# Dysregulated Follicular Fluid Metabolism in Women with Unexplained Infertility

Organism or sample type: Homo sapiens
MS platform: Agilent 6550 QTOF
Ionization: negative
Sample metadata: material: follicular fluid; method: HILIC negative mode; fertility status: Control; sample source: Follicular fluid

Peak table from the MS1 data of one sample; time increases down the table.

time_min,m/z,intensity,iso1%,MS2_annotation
14.77,465.3548,1.6e3,29,
14.81,253.0016,1.3e3,-,
14.88,243.0313,1.6e3,-,
14.88,103.9189,1.3e3,-,
14.94,381.1359,1.7e4,24,
14.97,311.1671,4.2e4,20,C17H27O3S-
15.03,326.1852,2.5e3,-,
15.03,258.9206,1.6e3,-,
15.03,305.0145,1.5e3,-,
15.09,176.0112,1.7e3,-,
15.13,255.0073,1.3e3,-,
15.15,313.1650,2.8e3,-,
15.16,166.0166,8.6e3,14,
15.16,463.3397,1.5e3,40,
15.16,393.2749,1.4e3,-,
15.31,156.9310,6.6e3,6,
15.31,276.8927,1.5e3,-,
15.34,511.2874,2.2e3,-,
15.36,287.0506,2.2e3,-,
15.40,314.8798,2.1e3,-,
15.40,227.9950,1.3e3,-,
15.54,215.0319,2.6e3,-,
15.71,216.9231,2.7e3,-,
15.73,175.9457,4.5e3,-,
15.73,373.0806,4.4e3,-,
15.74,174.9459,8.2e4,-,
15.74,312.8908,1.6e3,-,
15.76,369.1655,3.3e3,-,
15.76,151.0132,2.4e3,-,
15.76,294.8796,1.9e3,-,
15.76,250.0359,1.3e3,-,
15.80,162.0186,2.7e3,-,
15.80,193.0334,1.5e3,-,
15.88,139.0039,1.6e3,-,
15.88,250.0389,1.3e3,-,
15.91,252.9224,4.1e3,11,
15.91,253.0100,2.0e3,-,
15.91,435.0798,2.0e3,-,
15.91,311.2202,1.3e3,-,
15.95,309.1695,2.3e3,-,
